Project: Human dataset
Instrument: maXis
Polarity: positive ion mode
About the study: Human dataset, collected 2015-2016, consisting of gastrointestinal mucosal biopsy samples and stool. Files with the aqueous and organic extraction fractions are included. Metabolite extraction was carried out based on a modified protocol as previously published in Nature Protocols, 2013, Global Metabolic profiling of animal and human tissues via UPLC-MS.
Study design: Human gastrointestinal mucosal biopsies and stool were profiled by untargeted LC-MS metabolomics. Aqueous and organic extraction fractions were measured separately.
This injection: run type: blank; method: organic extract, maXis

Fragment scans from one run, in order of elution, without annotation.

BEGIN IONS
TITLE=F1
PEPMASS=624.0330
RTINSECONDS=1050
331.952 20
393.970 30
413.975 24
415.971 28
455.986 32
475.993 25
477.988 58
540.004 138
541.006 25
558.014 44
622.029 999
624.030 29
END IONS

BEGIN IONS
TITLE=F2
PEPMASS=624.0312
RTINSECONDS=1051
331.953 25
393.970 39
413.974 30
415.972 27
455.987 32
475.993 37
477.986 69
540.004 138
558.016 37
622.028 999
624.030 27
END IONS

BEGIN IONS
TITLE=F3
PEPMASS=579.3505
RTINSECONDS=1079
116.073 68
127.040 70
130.982 61
141.095 62
145.016 56
146.061 64
149.131 98
167.108 69
179.104 103
199.102 72
199.972 57
219.185 62
265.169 58
283.140 75
284.161 56
291.931 79
307.850 56
322.776 56
338.977 62
341.768 57
357.738 72
367.854 58
375.210 58
383.920 59
387.191 80
387.903 69
400.839 78
424.167 95
425.179 999
426.181 220
427.169 135
453.669 60
485.173 59
500.050 70
577.350 64
579.355 101
END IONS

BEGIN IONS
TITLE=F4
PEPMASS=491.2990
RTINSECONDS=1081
119.086 61
125.071 53
142.063 64
147.118 58
151.042 53
156.075 59
176.090 57
177.118 53
178.138 56
211.227 57
223.969 66
236.910 54
237.859 68
246.939 57
249.115 71
259.935 55
264.936 59
278.142 57
284.771 63
291.914 58
293.845 53
304.681 70
314.907 59
326.031 59
336.116 105
337.128 999
338.131 163
339.124 226
339.303 57
383.134 52
384.774 60
392.001 65
411.094 72
461.954 53
489.304 106
491.305 84
END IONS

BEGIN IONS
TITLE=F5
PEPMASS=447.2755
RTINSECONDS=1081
49.944 64
95.088 80
105.066 67
114.986 68
132.107 68
133.131 89
147.118 62
151.948 60
153.096 78
163.114 60
165.930 64
171.065 61
174.086 67
177.163 64
183.026 70
193.153 65
205.050 69
215.125 70
231.913 72
289.352 60
292.818 65
293.102 999
294.112 125
295.107 176
296.979 61
303.198 76
317.165 76
322.966 66
367.896 60
372.301 78
391.034 65
399.292 61
409.272 60
410.765 65
441.670 76
445.311 80
END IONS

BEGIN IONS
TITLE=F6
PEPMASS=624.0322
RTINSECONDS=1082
331.952 21
393.969 41
415.971 22
455.986 28
475.992 29
477.989 44
540.005 125
558.014 40
622.029 999
624.031 27
END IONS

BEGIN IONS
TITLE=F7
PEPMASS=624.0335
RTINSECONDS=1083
331.953 21
351.958 20
393.968 50
413.976 26
455.988 31
475.994 46
477.989 60
540.004 145
558.017 48
622.028 999
624.034 26
END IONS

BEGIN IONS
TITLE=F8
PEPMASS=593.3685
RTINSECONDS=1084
102.068 46
133.085 56
156.077 43
171.041 32
199.093 30
214.079 30
215.084 35
261.045 30
281.150 44
282.942 54
289.152 30
324.195 35
335.025 30
337.190 48
341.878 34
350.034 34
355.054 30
369.881 35
375.200 44
384.867 32
404.804 45
407.183 30
409.718 30
410.717 34
424.176 101
424.909 36
425.180 999
426.183 210
427.187 71
428.171 34
431.928 36
435.223 34
494.288 38
514.303 33
591.359 38
593.370 59
END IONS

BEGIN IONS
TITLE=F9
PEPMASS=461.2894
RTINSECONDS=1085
79.918 22
117.056 25
119.084 28
123.050 26
135.923 24
147.123 25
148.110 25
155.065 26
158.958 26
165.127 24
171.062 24
173.141 25
179.134 22
186.085 29
209.115 27
220.977 26
232.016 24
232.046 26
241.176 24
243.118 61
251.070 23
274.013 24
275.140 28
292.092 56
293.102 999
294.104 137
294.163 28
295.097 49
305.860 25
331.194 27
334.760 26
342.783 24
346.984 27
391.222 23
459.326 104
459.409 23
END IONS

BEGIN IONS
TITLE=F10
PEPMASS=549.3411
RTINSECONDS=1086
55.086 33
121.073 50
138.054 37
141.090 40
155.071 36
169.056 36
173.981 37
182.948 35
191.078 39
203.034 34
207.182 35
215.060 39
215.091 37
221.125 36
247.849 36
257.023 33
259.121 42
269.863 40
296.332 48
299.213 47
301.887 41
331.173 57
349.083 38
380.153 40
381.154 999
382.159 233
383.154 84
383.227 35
384.158 36
384.458 33
407.115 36
419.896 38
434.352 35
475.038 39
528.405 37
547.344 210
END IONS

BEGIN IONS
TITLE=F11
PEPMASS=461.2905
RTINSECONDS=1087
105.065 37
107.085 37
142.063 33
154.094 35
156.092 37
156.137 34
165.132 36
183.056 36
185.934 35
192.080 34
206.011 35
217.112 50
218.056 35
224.919 44
233.073 46
237.051 34
243.142 37
249.030 35
262.154 47
268.200 36
276.946 34
292.066 43
292.093 41
293.103 999
293.156 36
294.105 178
295.097 121
311.120 49
327.730 44
351.103 35
376.741 37
386.694 41
388.651 38
395.856 34
409.264 48
459.329 148
END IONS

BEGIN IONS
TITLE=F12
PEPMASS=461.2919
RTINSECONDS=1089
112.078 105
121.102 89
126.022 91
140.028 108
157.050 124
169.972 89
171.044 91
171.146 99
202.952 94
206.907 91
210.061 96
225.119 93
232.001 97
235.865 104
240.081 88
252.000 115
255.839 91
261.170 100
268.806 91
275.057 93
284.969 99
290.164 96
291.920 105
293.103 999
293.894 96
294.107 146
296.106 105
301.963 104
308.992 107
309.100 89
312.162 94
323.182 105
360.171 88
406.967 94
442.230 110
459.329 395
END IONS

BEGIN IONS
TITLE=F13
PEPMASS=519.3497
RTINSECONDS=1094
105.070 19
114.050 21
122.106 21
139.011 23
142.979 23
144.082 27
148.122 22
161.098 22
166.087 22
177.114 23
179.001 21
179.108 21
204.004 22
226.996 21
232.928 26
282.846 21
290.160 27
319.837 23
320.897 20
321.884 22
322.144 20
343.247 22
359.722 33
367.160 21
378.216 20
379.717 21
381.162 23
384.883 21
386.964 20
390.210 22
394.327 20
459.028 23
501.290 20
516.811 22
517.337 32
519.348 999
END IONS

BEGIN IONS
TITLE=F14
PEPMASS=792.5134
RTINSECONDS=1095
111.113 140
115.068 133
117.083 234
131.060 354
133.078 999
134.083 155
141.156 146
161.106 135
175.083 304
177.100 769
185.176 393
221.127 254
229.200 481
231.108 144
265.141 304
273.224 398
274.230 234
309.166 203
323.827 135
327.172 317
353.200 135
369.066 135
375.987 142
595.247 142
605.511 164
606.513 190
607.530 135
635.334 162
672.150 140
677.220 142
709.424 135
775.482 308
776.505 254
777.482 142
789.440 240
792.512 713
END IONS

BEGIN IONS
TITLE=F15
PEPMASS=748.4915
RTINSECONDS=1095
97.059 106
103.068 97
117.087 96
133.077 944
133.104 111
134.079 142
141.153 317
142.162 97
146.947 114
159.090 111
161.109 151
177.100 999
185.178 248
199.120 145
205.129 169
221.125 295
229.200 426
230.205 136
245.120 108
261.082 97
273.223 197
304.172 99
309.166 112
324.944 105
353.189 129
449.247 106
459.242 139
469.262 126
477.210 105
503.279 114
549.606 124
731.461 311
732.472 268
745.414 215
746.405 144
748.486 597
END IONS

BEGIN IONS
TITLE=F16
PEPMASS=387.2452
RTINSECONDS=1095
112.066 41
114.940 41
129.022 30
129.065 32
147.108 37
148.820 30
149.033 33
169.086 37
174.083 32
186.861 29
186.899 42
195.015 32
201.116 29
205.076 35
227.086 43
227.787 32
243.772 32
248.986 52
249.058 30
251.060 30
264.213 32
282.232 35
284.236 30
288.815 33
290.775 31
292.877 30
293.820 41
300.119 33
301.156 37
312.770 29
326.774 33
327.105 30
332.813 36
362.160 31
385.225 66
387.245 999
END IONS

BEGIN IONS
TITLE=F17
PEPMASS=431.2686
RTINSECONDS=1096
100.118 31
129.965 34
130.966 35
134.906 32
147.050 32
155.026 47
155.980 31
166.114 30
172.978 37
182.963 32
198.991 34
208.888 41
213.077 33
217.892 42
219.827 31
231.069 43
247.026 36
249.056 31
259.200 40
265.048 34
265.141 32
275.950 39
291.792 31
293.081 49
314.241 36
342.805 38
347.747 35
347.910 32
364.137 31
373.086 35
376.191 36
381.142 34
383.217 35
385.095 31
429.250 128
431.268 999
END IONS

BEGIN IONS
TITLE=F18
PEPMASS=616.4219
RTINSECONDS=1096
117.085 137
131.060 56
133.077 999
134.082 76
135.082 58
141.155 151
142.157 57
161.103 54
177.101 410
178.102 67
179.104 37
184.950 37
185.177 158
217.059 38
221.124 155
229.199 331
230.204 73
265.157 80
273.223 156
283.155 54
309.171 61
325.923 38
328.183 39
407.165 36
415.221 66
459.249 82
460.245 39
511.350 41
522.174 36
529.290 48
555.368 50
599.396 104
600.397 149
601.395 50
613.359 38
616.418 121
END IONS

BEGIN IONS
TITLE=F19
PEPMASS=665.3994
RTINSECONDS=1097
122.089 6
132.033 6
147.106 7
148.069 6
149.126 9
158.978 6
187.062 6
198.072 6
205.107 7
214.161 6
214.991 9
285.847 6
311.280 6
327.184 6
355.979 6
382.168 6
423.988 7
441.712 6
464.298 6
507.610 6
530.240 6
534.343 6
539.960 10
540.958 8
558.951 6
619.361 6
621.822 6
621.987 121
622.990 10
634.841 6
645.430 6
662.442 6
663.153 6
663.393 8
663.476 7
665.399 999
END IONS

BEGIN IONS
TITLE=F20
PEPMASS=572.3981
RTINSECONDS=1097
117.086 59
133.078 999
134.078 141
141.155 124
161.108 76
175.083 156
177.101 888
178.105 177
185.178 317
186.181 198
192.015 62
197.935 61
204.019 66
219.108 75
221.123 249
229.202 415
229.231 69
230.198 100
239.134 69
265.149 148
273.223 205
274.224 99
289.140 82
292.027 67
327.182 91
371.205 67
379.281 77
415.222 190
473.012 61
517.330 61
555.372 204
556.367 93
569.282 114
569.329 155
570.327 87
572.396 136
END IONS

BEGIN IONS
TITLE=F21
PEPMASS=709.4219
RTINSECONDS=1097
125.083 39
133.083 82
141.081 36
147.067 35
165.014 35
179.051 35
184.037 30
185.082 35
225.119 36
248.920 30
294.797 32
310.048 32
337.069 32
343.110 35
355.822 33
391.731 30
392.408 31
400.788 35
426.710 32
447.046 35
472.783 31
476.017 32
482.911 36
531.394 36
533.265 30
535.264 41
536.262 38
542.342 31
545.341 33
557.932 33
576.756 31
581.305 30
607.727 41
657.900 35
707.338 59
709.422 999
END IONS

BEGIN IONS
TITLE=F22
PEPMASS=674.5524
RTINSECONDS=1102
89.074 108
112.130 98
113.143 234
117.099 249
133.095 999
134.098 228
135.110 201
149.083 92
155.190 282
169.011 101
175.104 107
177.125 822
199.179 162
199.219 198
201.054 96
222.159 99
243.250 225
287.280 323
306.079 102
312.023 98
371.256 149
397.270 164
403.850 93
415.286 135
421.252 92
463.104 126
464.388 95
476.781 102
497.028 96
503.337 284
517.306 92
589.268 123
657.520 186
671.477 337
672.477 287
674.556 358
END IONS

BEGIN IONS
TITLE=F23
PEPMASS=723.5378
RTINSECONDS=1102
133.090 28
144.085 29
174.994 27
177.120 29
205.068 32
266.179 31
283.060 32
290.104 33
303.019 28
307.179 32
312.037 35
329.181 31
376.232 26
437.264 33
443.848 30
445.206 27
459.168 28
465.206 35
470.698 27
471.919 27
487.483 31
495.027 27
497.475 29
508.976 29
538.327 27
550.787 28
557.301 58
581.397 28
586.188 27
591.454 40
594.210 32
652.445 32
685.398 33
721.431 28
721.525 36
723.537 999
END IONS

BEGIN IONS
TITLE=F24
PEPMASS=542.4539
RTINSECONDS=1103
89.079 49
99.126 49
117.098 112
131.080 65
133.092 999
134.097 78
151.105 96
155.187 290
156.186 56
175.108 83
177.121 875
178.124 112
196.136 48
199.216 224
200.223 57
221.151 139
239.168 75
243.242 255
244.250 100
248.194 48
265.184 56
283.193 137
287.273 176
288.274 59
327.219 107
328.226 65
347.070 48
371.245 209
372.255 103
525.424 250
526.241 49
526.430 61
527.425 66
539.379 135
540.384 110
542.455 67
END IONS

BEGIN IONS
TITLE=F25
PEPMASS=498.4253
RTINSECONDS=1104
97.106 129
117.096 218
121.019 93
123.005 70
133.094 999
134.098 132
137.015 117
138.018 62
146.983 60
149.875 60
155.189 201
171.129 64
177.122 879
179.135 85
189.022 82
195.133 185
198.168 60
199.182 65
199.215 259
203.850 72
221.148 169
223.159 95
239.157 119
243.245 102
259.932 66
283.187 155
285.191 75
287.272 133
327.216 139
328.220 77
437.383 104
443.325 83
481.394 247
482.405 63
495.351 111
496.348 91
END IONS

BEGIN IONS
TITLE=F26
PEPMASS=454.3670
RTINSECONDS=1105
118.998 185
121.012 180
125.038 130
132.850 106
133.083 999
137.011 130
139.028 148
147.118 104
155.177 118
156.968 115
161.071 118
172.109 104
174.982 116
177.109 486
195.124 208
199.202 169
213.182 106
218.088 115
229.127 104
230.115 106
232.019 102
243.232 129
253.954 123
283.169 317
284.169 116
290.932 123
308.142 115
332.972 102
349.296 155
350.335 116
351.158 127
376.929 109
377.797 146
437.341 136
451.294 668
452.299 321
END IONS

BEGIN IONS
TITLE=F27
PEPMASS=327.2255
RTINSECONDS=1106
64.882 77
95.075 63
110.953 90
114.967 66
135.110 63
137.069 66
149.059 73
174.921 88
175.132 73
183.850 66
184.190 64
186.208 89
189.912 73
190.920 76
190.968 78
197.964 68
204.000 63
204.881 63
208.924 98
211.133 64
212.137 80
230.851 87
233.883 69
241.114 69
263.801 68
269.099 64
269.286 125
270.287 82
281.172 71
284.096 68
284.123 71
293.190 70
308.280 78
310.837 116
325.181 96
327.225 999
END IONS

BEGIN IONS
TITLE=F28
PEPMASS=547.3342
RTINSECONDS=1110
134.082 37
149.120 43
162.975 31
185.989 28
193.000 91
215.042 34
219.951 42
227.918 34
267.157 32
269.182 29
271.068 28
275.186 26
283.146 42
295.353 26
298.327 48
299.167 28
305.112 170
306.129 56
319.110 30
321.215 27
332.959 26
335.117 26
337.156 28
339.157 27
349.184 29
350.120 30
355.153 28
379.105 35
380.119 41
381.124 156
429.260 32
454.160 30
505.994 27
531.344 26
545.311 80
547.334 999
END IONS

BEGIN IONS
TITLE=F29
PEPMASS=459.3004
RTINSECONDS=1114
47.075 15
108.078 22
119.992 17
121.008 53
122.998 17
123.992 20
137.001 32
139.000 21
150.011 15
151.001 16
152.997 16
171.057 18
172.000 15
174.882 16
175.000 16
175.039 15
198.065 21
205.089 15
206.860 19
212.032 16
214.878 16
218.175 16
229.944 17
231.067 15
238.993 15
277.089 36
291.086 18
293.083 190
294.083 18
334.151 18
336.309 16
339.198 16
364.022 17
457.198 16
457.285 97
459.300 999
END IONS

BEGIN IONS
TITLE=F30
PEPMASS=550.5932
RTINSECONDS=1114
110.982 20
121.092 22
141.084 22
145.846 18
147.102 19
193.000 62
194.001 36
209.033 20
228.154 24
257.993 20
261.129 22
275.093 24
298.326 38
299.330 26
305.118 39
306.119 56
323.124 18
324.144 19
365.145 19
381.132 157
382.132 45
431.357 19
446.969 19
493.600 19
505.533 20
509.029 19
510.205 19
531.282 20
531.325 23
547.347 326
547.477 19
548.348 237
548.577 50
548.635 21
548.798 20
550.593 999
END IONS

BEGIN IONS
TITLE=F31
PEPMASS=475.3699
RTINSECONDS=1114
104.974 204
118.994 309
121.007 999
122.007 256
123.004 178
135.022 195
137.000 508
138.998 121
139.017 110
139.993 110
141.153 116
152.996 548
153.989 167
154.988 121
160.963 114
163.098 217
171.006 223
198.997 109
205.093 272
217.887 129
221.087 177
223.104 215
257.225 109
260.990 114
293.083 110
310.936 132
321.120 127
333.091 116
351.204 127
373.273 131
391.284 182
420.396 125
421.253 114
437.380 110
473.278 791
475.372 348
END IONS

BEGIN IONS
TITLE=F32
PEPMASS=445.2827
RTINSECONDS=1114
57.063 40
98.955 32
136.049 31
137.129 33
141.947 32
143.148 31
147.104 30
155.072 34
162.039 34
171.037 39
176.927 37
177.105 37
201.007 34
203.926 31
208.120 32
210.928 31
229.742 30
232.935 30
242.042 35
248.122 37
274.998 35
277.090 203
289.145 56
293.083 54
294.882 33
301.106 34
335.748 33
345.739 34
365.852 32
371.217 31
390.300 47
440.900 35
443.128 32
443.273 157
443.301 221
445.285 999
END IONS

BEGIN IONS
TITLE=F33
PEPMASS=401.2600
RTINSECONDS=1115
83.004 33
97.953 33
107.078 34
115.956 67
117.951 89
119.082 47
126.951 32
131.966 55
133.045 47
141.009 33
149.120 33
150.038 35
159.959 44
175.029 38
204.969 42
211.131 33
214.908 38
215.027 41
219.159 33
221.869 39
227.911 40
231.124 34
233.070 74
234.070 36
241.966 32
249.063 44
270.965 33
293.093 34
308.292 32
311.273 41
340.962 32
346.971 32
353.974 35
398.958 41
399.246 567
401.261 999
END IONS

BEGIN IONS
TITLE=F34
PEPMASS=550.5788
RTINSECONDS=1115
115.952 21
121.089 16
149.121 15
151.093 16
152.101 14
160.986 15
168.138 14
182.060 16
182.994 16
192.994 42
194.113 18
201.019 16
231.100 17
253.179 14
281.189 16
298.320 47
299.329 17
302.946 16
305.110 36
305.152 14
306.112 31
308.210 16
311.907 15
312.314 18
353.146 18
354.941 16
380.115 22
381.123 71
382.122 28
384.117 16
413.049 15
456.237 17
547.333 183
548.335 162
548.567 31
550.579 999
END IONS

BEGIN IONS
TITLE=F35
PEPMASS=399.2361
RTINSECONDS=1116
107.075 97
115.954 240
118.972 91
124.075 95
125.982 90
126.957 124
137.023 93
157.078 80
158.967 81
159.000 94
159.958 136
172.008 85
176.931 80
177.955 78
182.959 95
186.151 93
186.965 91
197.070 103
233.065 280
243.029 82
257.160 90
268.285 78
272.773 77
279.179 89
281.236 91
285.925 113
309.249 90
311.269 189
311.919 80
313.161 94
315.829 83
355.931 83
373.930 107
383.233 102
391.023 83
399.236 999
END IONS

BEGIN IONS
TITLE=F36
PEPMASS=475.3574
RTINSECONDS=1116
104.976 110
119.022 102
121.003 999
122.006 143
123.114 105
123.985 104
136.066 102
136.997 615
138.994 156
147.103 202
152.989 380
162.113 119
171.000 117
193.150 104
196.095 104
205.092 262
206.093 112
221.082 153
223.098 200
231.112 105
236.143 114
239.091 306
262.875 102
293.077 127
301.833 104
305.091 148
373.262 131
383.198 117
387.200 107
391.273 144
406.691 104
429.247 107
439.248 104
448.669 112
472.349 209
473.264 384
END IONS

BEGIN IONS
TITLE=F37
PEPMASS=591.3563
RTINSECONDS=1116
93.068 47
114.119 39
115.946 39
133.075 44
137.093 38
144.062 53
162.085 40
181.880 41
196.148 40
211.122 38
234.071 38
241.025 42
243.218 44
266.105 39
270.212 48
296.847 52
301.122 39
311.226 38
332.988 49
362.092 39
375.263 38
423.128 52
424.078 38
425.144 339
426.145 56
431.929 37
482.674 41
499.292 38
520.235 57
588.374 44
589.262 82
589.340 82
589.360 89
589.380 124
589.487 53
591.357 999
END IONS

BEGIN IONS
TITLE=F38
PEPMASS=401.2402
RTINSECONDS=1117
98.912 57
103.942 54
106.120 43
117.948 145
119.069 50
124.105 45
127.988 44
129.043 51
131.966 54
133.915 47
142.967 43
175.963 47
177.119 46
185.112 50
194.141 46
202.886 55
204.961 52
219.849 45
228.873 46
233.054 149
249.050 81
249.100 55
261.073 44
270.885 57
290.897 61
311.258 158
317.193 66
318.111 45
319.936 47
330.936 47
389.741 46
393.926 105
398.160 44
399.233 187
399.258 250
401.242 999
END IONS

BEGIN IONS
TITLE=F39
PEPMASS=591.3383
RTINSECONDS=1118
133.066 51
137.976 52
141.953 50
143.967 73
147.103 102
154.032 52
167.972 52
183.999 77
198.018 52
226.103 54
239.180 77
241.182 50
274.980 55
282.095 101
283.233 60
299.245 59
301.113 77
303.112 54
308.094 55
311.165 52
311.232 57
337.134 49
340.170 49
342.179 50
351.211 52
359.214 58
423.115 56
424.126 58
425.132 193
453.161 77
459.304 54
589.244 59
589.319 75
589.365 108
589.417 78
591.340 999
END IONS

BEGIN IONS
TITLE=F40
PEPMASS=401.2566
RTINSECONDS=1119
107.078 44
108.073 32
115.953 65
117.952 36
126.945 35
133.921 32
142.014 37
149.120 40
159.090 34
159.956 35
162.956 36
204.040 37
205.947 32
206.955 31
211.099 38
216.897 31
230.949 34
233.063 43
244.025 31
247.218 31
247.909 55
249.058 105
258.882 32
264.095 33
289.916 34
293.068 30
309.154 48
311.272 123
326.923 34
329.335 33
339.718 35
371.247 36
378.854 35
399.241 113
399.278 122
401.257 999
END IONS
